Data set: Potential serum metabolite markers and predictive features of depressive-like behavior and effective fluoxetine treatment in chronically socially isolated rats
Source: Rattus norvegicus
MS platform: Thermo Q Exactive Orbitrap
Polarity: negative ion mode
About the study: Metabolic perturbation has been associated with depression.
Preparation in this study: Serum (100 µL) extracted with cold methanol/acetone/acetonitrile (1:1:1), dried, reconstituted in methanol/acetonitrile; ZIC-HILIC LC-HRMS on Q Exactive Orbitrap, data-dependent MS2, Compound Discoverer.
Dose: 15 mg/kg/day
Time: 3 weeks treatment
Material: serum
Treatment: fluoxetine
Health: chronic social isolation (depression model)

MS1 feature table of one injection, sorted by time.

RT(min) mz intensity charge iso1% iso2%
13.43 300.1200 3.4e4 - - -
13.43 241.1308 3.0e4 - - -
13.43 312.1299 2.5e4 - - -
13.43 306.9993 1.4e4 - - -
13.43 126.9063 1.0e4 - - -
13.43 342.9573 9.3e3 - - -
13.43 645.8030 8.4e3 - - -
13.43 122.0342 8.0e3 - - -
13.48 174.0028 3.7e5 - - -
13.48 126.9372 2.6e5 1 3 -
13.48 580.2785 2.1e5 2 55 -
13.48 146.9842 5.7e4 - - -
13.48 89.0335 4.6e4 - - -
13.48 260.0886 3.4e4 - - -
13.48 666.8230 2.6e4 - - -
13.48 185.0130 2.3e4 - - -
13.48 148.9810 2.0e4 - - -
13.48 187.0087 1.3e4 - - -
13.48 197.9638 1.2e4 - - -
13.48 129.9375 8.8e3 - - -
13.48 187.0732 7.2e3 - - -
13.54 132.8691 3.9e5 - - -
13.54 188.9871 3.2e4 - - -
13.54 648.1997 2.3e4 - - -
13.54 197.0229 1.4e4 - - -
13.54 217.0834 1.4e4 - - -
13.54 90.9340 1.3e4 - - -
13.54 121.0056 1.1e4 - - -
13.54 77.0152 1.1e4 - - -
13.54 78.9191 8.8e3 - - -
13.60 630.8027 5.5e5 2 65 -
13.60 641.7938 2.2e4 - - -
13.65 91.0293 2.7e5 - - -
13.65 119.9483 3.6e4 - - -
13.65 307.1145 3.6e4 - - -
13.65 160.8430 2.4e4 - - -
13.65 110.9866 2.3e4 - - -
13.65 244.0941 1.9e4 - - -
13.65 121.9454 1.5e4 - - -
13.65 326.9032 1.5e4 - - -
13.65 337.0124 1.3e4 - - -
13.65 269.0254 1.3e4 - - -
13.65 324.9237 9.5e3 - - -
13.65 272.0889 8.9e3 - - -
13.71 75.0090 4.6e5 - - -
13.71 775.3617 2.4e5 2 73 -
13.71 146.9671 2.4e5 - - -
13.71 258.0386 1.0e5 - - -
13.71 292.9866 3.4e4 - - -
13.71 160.8979 1.8e4 - - -
13.71 170.8718 1.1e4 - - -
13.71 77.0157 1.0e4 - - -
13.71 171.9873 8.0e3 - - -
13.71 172.8686 7.6e3 - - -
13.71 146.0372 7.4e3 - - -
13.76 61.9883 4.0e5 - - -
13.76 161.0577 4.6e4 - - -
13.76 89.0160 4.5e4 - - -
13.76 162.8401 3.0e4 - - -
13.76 136.0891 2.4e4 - - -
13.76 180.0788 1.9e4 - - -
13.76 211.9139 1.0e4 - - -
13.76 164.8371 7.7e3 - - -
13.82 89.0340 4.1e4 - - -
13.87 135.0312 3.9e5 - - -
13.87 333.0592 2.0e5 - - -
13.87 204.0486 1.8e4 - - -
13.87 127.0047 1.1e4 - - -
13.87 157.0162 9.3e3 - - -
13.87 152.0364 8.7e3 - - -
13.87 121.0723 8.6e3 - - -
13.93 146.9398 2.7e5 1 3 -
13.93 131.0725 1.6e5 - - -
13.93 356.0989 6.8e4 - - -
13.93 89.0467 6.1e4 - - -
13.93 438.0757 5.5e4 - - -
13.93 129.0206 4.0e4 - - -
13.93 144.9605 4.0e4 - - -
13.93 152.9970 4.0e4 - - -
13.93 78.9581 3.3e4 - - -
13.93 402.0254 3.1e4 - - -
13.93 163.9093 3.0e4 - - -
13.93 126.0322 2.9e4 - - -
13.93 171.0074 2.7e4 - - -
13.93 695.1791 2.6e4 - - -
13.93 243.0769 1.9e4 - - -
13.93 165.9069 1.8e4 - - -
13.93 199.0231 1.7e4 - - -
13.93 243.1714 1.7e4 - - -
13.93 506.0628 1.6e4 - - -
13.93 191.9292 1.2e4 - - -
13.93 386.0630 1.0e4 - - -
13.93 129.0401 9.5e3 - - -
13.93 128.0729 9.4e3 - - -
13.93 85.0049 7.9e3 - - -
13.93 191.0106 7.5e3 - - -
13.93 136.0527 7.1e3 - - -
13.93 224.0499 7.1e3 - - -
13.98 129.0571 4.6e5 - - -
13.98 559.2038 3.6e5 1 20 -
13.98 370.0884 3.3e5 1 12 -
13.98 346.1273 2.2e5 1 11 -
13.98 292.0724 1.0e5 - - -
13.98 627.1916 8.7e4 - - -
13.98 168.0442 6.0e4 - - -
13.98 319.0912 5.2e4 - - -
13.98 124.0085 4.4e4 - - -
13.98 75.5269 3.9e4 - - -
13.98 448.0316 3.9e4 - - -
13.98 294.0693 3.1e4 - - -
13.98 78.9586 2.9e4 - - -
13.98 159.8705 2.5e4 - - -
13.98 186.9238 2.0e4 - - -
13.98 414.1148 1.9e4 - - -
13.98 671.2175 1.7e4 - - -
13.98 98.9078 1.6e4 - - -
13.98 425.9635 1.6e4 - - -
13.98 240.9111 1.2e4 - - -
13.98 187.0231 1.2e4 - - -
13.98 352.8534 1.2e4 - - -
13.98 188.9215 1.2e4 - - -
13.98 139.0161 8.1e3 - - -
14.04 75.0090 4.7e5 - - -
14.04 135.0312 3.7e5 - - -
14.04 144.9245 8.8e3 - - -
14.04 277.0542 8.2e3 - - -
14.04 150.9925 8.1e3 - - -
14.04 227.0665 7.5e3 - - -
14.04 197.0674 7.3e3 - - -
14.09 155.8753 2.0e5 - - -
14.09 157.8731 1.0e5 - - -
14.09 232.0940 2.4e4 - - -
14.09 148.0449 1.9e4 - - -
14.09 238.9499 1.9e4 - - -
14.09 482.1015 1.7e4 - - -
14.09 224.0683 1.6e4 - - -
14.09 661.3047 1.2e4 - - -
14.09 152.0034 1.2e4 - - -
14.09 360.0597 1.1e4 - - -
14.09 129.0319 1.1e4 - - -
14.09 110.0010 1.0e4 - - -
14.09 139.0525 7.6e3 - - -
14.09 574.0516 7.3e3 - - -
14.15 91.0030 2.6e4 - - -
14.15 195.9927 2.4e4 - - -
14.15 138.8613 2.3e4 - - -
14.15 89.0388 1.2e4 - - -
14.15 162.0207 1.1e4 - - -
14.15 118.0173 1.1e4 - - -
14.15 240.9469 1.0e4 - - -
14.15 153.0316 8.4e3 - - -
14.15 123.0101 7.8e3 - - -
14.20 124.0164 7.2e3 - - -
14.26 129.0570 4.6e5 - - -
14.26 237.0554 8.0e4 - - -
14.26 129.9770 7.1e4 - - -
14.26 148.9810 1.9e4 - - -
14.26 360.9740 1.2e4 - - -
14.26 232.9755 1.1e4 - - -
14.26 187.0087 9.7e3 - - -
14.26 154.9485 9.5e3 - - -
14.26 112.0054 8.4e3 - - -
14.26 256.9366 8.1e3 - - -
14.26 99.9266 7.4e3 - - -
14.26 177.0130 7.1e3 - - -
14.31 86.0002 1.9e5 - - -
14.31 248.9606 3.0e4 - - -
14.31 150.0570 2.2e4 - - -
14.31 220.0079 2.1e4 - - -
14.31 711.8291 1.8e4 2 83 -
14.31 262.9894 1.4e4 - - -
14.31 269.0253 1.0e4 - - -
14.31 334.8799 7.5e3 - - -
14.31 130.9588 7.4e3 - - -
14.37 89.0222 3.6e5 - - -
14.37 134.8662 2.9e5 - - -
14.37 711.2202 1.3e4 - - -
14.37 77.0153 1.1e4 - - -
14.37 337.0127 8.8e3 - - -
14.37 394.8907 8.8e3 - - -
14.37 129.9375 7.8e3 - - -
14.42 61.9883 4.6e5 - - -
14.42 132.8691 4.5e5 - - -
14.42 126.9372 3.0e5 - - -
14.42 227.1154 2.8e5 - - -
14.42 116.9085 1.6e5 - - -
14.42 136.8644 1.3e5 - - -
14.42 108.0468 9.7e3 - - -
14.48 75.0089 4.1e5 - - -
14.48 89.0029 8.1e4 - - -
14.48 294.1128 6.0e4 - - -
14.48 160.8979 2.7e4 - - -
14.48 121.0421 1.1e4 - - -
14.48 324.9239 9.9e3 - - -
14.48 169.0878 7.4e3 - - -
14.53 61.9883 5.5e5 - - -
14.53 242.0521 5.8e4 - - -
14.53 217.0302 2.7e4 - - -
14.53 243.1713 2.7e4 - - -
14.53 306.9992 1.3e4 - - -
14.53 165.0315 9.3e3 - - -
14.53 116.0447 7.8e3 - - -
14.53 126.9063 7.4e3 - - -
14.59 89.0150 6.1e4 - - -
14.59 94.9257 1.8e4 - - -
14.64 71.0139 1.3e5 - - -
14.64 89.0341 6.0e4 - - -
14.64 162.8949 2.7e4 - - -
14.70 224.0780 1.7e5 - - -
14.70 268.1036 1.1e5 - - -
14.70 214.0494 8.6e4 - - -
14.70 221.9740 3.1e4 - - -
14.70 216.0462 3.1e4 - - -
14.70 89.0076 1.9e4 - - -
14.70 315.0183 1.9e4 - - -
14.70 241.0684 1.4e4 - - -
14.70 199.9793 1.1e4 - - -
14.70 342.9573 9.6e3 - - -
14.70 83.0144 6.9e3 - - -
14.75 89.0345 6.0e4 - - -
14.75 362.9407 9.9e3 - - -
14.75 253.1195 7.4e3 - - -
14.81 75.0090 4.0e5 - - -
14.81 89.0474 7.4e4 - - -
14.81 89.0372 2.1e4 - - -
14.81 175.9696 1.4e4 - - -
14.81 338.9795 1.3e4 - - -
14.81 208.9615 1.1e4 - - -
14.81 136.9110 1.0e4 - - -
14.81 100.9345 7.6e3 - - -
14.86 86.0002 1.7e5 - - -
14.86 258.1458 5.0e4 - - -
14.86 157.0002 4.5e4 - - -
14.86 205.0029 1.7e4 - - -
14.86 304.9088 1.6e4 - - -
14.86 77.0155 1.2e4 - - -
14.92 201.1365 4.6e5 1 8 -
14.92 159.9803 1.7e5 1 15 -
14.92 203.0055 7.8e4 - - -
14.92 226.9664 4.9e4 1 15 16
14.92 131.9857 2.9e4 - - -
14.92 272.9589 2.3e4 1 24 26
14.92 148.9508 2.2e4 - - -
14.92 269.1229 2.0e4 - - -
14.92 294.9533 1.7e4 - - -
14.92 234.9549 1.3e4 - - -
14.92 127.0046 1.2e4 - - -
14.92 112.0055 9.1e3 - - -
14.97 130.9848 1.8e5 1 4 15
14.97 119.9483 5.6e4 - - -
14.97 169.9056 2.3e4 - - -
14.97 180.9005 1.8e4 - - -
14.97 112.9912 1.6e4 - - -
14.97 172.8311 1.0e4 - - -
15.02 112.9387 4.1e5 - - -
15.02 146.9671 4.1e5 - - -
15.02 215.0334 7.7e4 - - -
15.02 187.8618 4.9e4 - - -
15.02 170.8718 4.7e4 - - -
15.02 126.8823 4.7e4 - - -
15.02 89.0341 4.4e4 - - -
15.02 114.9343 4.2e4 - - -
15.02 128.8794 3.3e4 - - -
15.02 172.8687 2.8e4 - - -
15.02 170.8342 2.0e4 - - -
15.02 197.8905 1.3e4 - - -
15.02 63.9925 1.2e4 - - -
15.02 168.8372 1.1e4 - - -
15.02 150.9480 9.7e3 - - -
15.02 127.0047 9.5e3 - - -
15.02 406.9670 9.3e3 - - -
15.02 224.0417 9.1e3 - - -
15.08 89.0028 7.6e4 - - -
15.08 270.9921 3.8e4 - - -
15.08 379.9964 1.7e4 - - -
15.08 126.9064 1.1e4 - - -
15.08 183.8491 1.0e4 - - -
15.08 204.0060 9.8e3 - - -
15.08 182.8974 8.6e3 - - -
15.08 270.9797 8.1e3 - - -
15.08 158.0010 7.5e3 - - -
15.13 195.0894 5.3e4 - - -
15.13 274.1408 5.0e4 - - -
15.13 102.9898 3.2e4 - - -
15.13 172.9950 3.0e4 - - -
15.13 121.9454 2.1e4 - - -
15.13 197.0229 1.7e4 - - -
15.13 89.0062 1.2e4 - - -
15.13 77.0154 1.1e4 - - -
15.13 185.8461 7.5e3 - - -
15.19 75.0090 4.1e5 - - -
15.19 89.0019 6.2e4 - - -
15.19 270.0112 1.7e4 - - -
15.19 121.0056 9.3e3 - - -
15.19 173.1190 7.9e3 - - -
15.19 162.0782 7.4e3 - - -
15.24 126.9372 3.3e5 - - -
15.24 86.0002 1.7e5 - - -
15.24 217.1197 8.2e4 - - -
15.24 223.1092 2.6e4 - - -
15.24 80.9172 7.5e3 - - -
15.24 161.9806 7.3e3 - - -
15.30 214.1315 7.1e4 - - -
15.30 315.1674 4.7e4 - - -
15.30 221.0606 4.3e4 - - -
15.30 286.1043 2.0e4 - - -
15.30 129.0057 1.6e4 - - -
15.30 118.0605 1.1e4 - - -
15.30 240.9469 9.8e3 - - -
15.30 153.0316 8.3e3 - - -
15.30 173.9980 7.8e3 - - -
15.30 146.0372 7.3e3 - - -
15.30 122.0342 6.9e3 - - -
15.35 129.0570 4.5e5 - - -
15.35 174.0028 4.2e5 1 4 -
15.35 239.0169 1.2e5 - - -
15.35 283.1047 9.5e4 - - -
15.35 247.0309 9.4e4 - - -
15.35 243.0236 5.9e4 - - -
15.35 254.1124 4.7e4 - - -
15.35 89.0344 3.9e4 - - -
15.35 260.9982 1.8e4 - - -
15.35 197.9638 1.6e4 - - -
15.35 270.0912 1.6e4 - - -
15.35 340.9600 1.1e4 - - -
15.35 165.0315 7.7e3 - - -
15.35 378.2415 7.3e3 - - -
15.41 187.1208 8.8e4 - - -
15.41 80.9752 2.3e4 - - -
15.41 92.9286 2.3e4 - - -
15.41 131.0838 1.7e4 - - -
15.41 122.0737 1.5e4 - - -
15.41 177.0129 9.5e3 - - -
15.41 199.0233 8.9e3 - - -
15.41 238.9320 7.7e3 - - -
15.46 103.0411 5.9e5 - - -
15.46 257.1258 4.1e4 - - -
15.46 211.9141 2.0e4 - - -
15.46 213.9111 1.5e4 - - -
15.46 171.9874 1.2e4 - - -
15.46 103.9531 7.8e3 - - -
15.46 269.0254 6.9e3 - - -
15.52 286.1884 1.1e5 - - -
15.52 213.1000 2.5e4 - - -
15.52 258.1821 1.3e4 - - -
15.52 166.0631 1.2e4 - - -
15.52 218.9826 8.7e3 - - -
15.57 114.0291 7.2e3 - - -
15.62 89.0475 7.2e4 - - -
15.62 118.0173 7.6e3 - - -
15.62 266.1119 7.0e3 - - -
15.68 302.1469 1.3e5 - - -
15.68 73.9707 1.2e5 - - -
15.68 71.0139 1.1e5 - - -
15.68 244.1303 6.2e4 - - -
15.68 159.8705 2.0e4 - - -
15.68 284.1614 1.4e4 - - -
15.68 218.9637 8.9e3 - - -
15.68 209.0559 7.3e3 - - -
15.68 127.0047 7.0e3 - - -
15.74 132.8691 3.5e5 - - -
15.74 145.0994 1.2e5 - - -
15.74 172.1101 1.0e5 - - -
15.74 155.8753 9.9e4 - - -
15.74 157.8731 4.7e4 - - -
15.74 187.1287 1.8e4 - - -
15.74 95.0257 1.0e4 - - -
15.74 216.0364 9.2e3 - - -
15.74 157.0879 8.7e3 - - -
15.74 293.0488 7.9e3 - - -
15.74 308.9963 7.9e3 - - -
15.79 89.0478 7.1e4 - - -
15.79 180.9183 2.1e4 - - -
15.79 216.8945 1.8e4 - - -
15.79 171.9479 1.8e4 - - -
15.79 121.0723 9.1e3 - - -
15.79 130.9587 7.9e3 - - -
15.85 160.8430 3.5e5 1 3 100
15.85 126.9372 3.3e5 - - -
15.85 116.9085 1.8e5 - - -
15.85 164.8370 1.0e5 - - -
15.85 187.8617 7.6e4 - - -
15.85 201.1252 6.7e4 - - -
15.85 178.9212 6.5e4 - - -
15.85 189.8589 4.2e4 - - -
15.85 98.9567 3.8e4 - - -
15.85 297.1200 3.6e4 - - -
15.85 164.9484 3.4e4 - - -
15.85 214.8977 2.9e4 - - -
15.85 159.8798 2.6e4 - - -
15.85 158.8477 2.3e4 - - -
15.85 141.8691 1.8e4 - - -
15.85 196.8855 1.5e4 - - -
15.85 185.8461 1.3e4 - - -
15.85 183.8490 1.2e4 - - -
15.85 143.8662 1.2e4 - - -
15.85 84.9436 1.1e4 - - -
15.85 207.9191 1.1e4 - - -
15.85 208.9741 1.0e4 - - -
15.85 254.9170 9.6e3 - - -
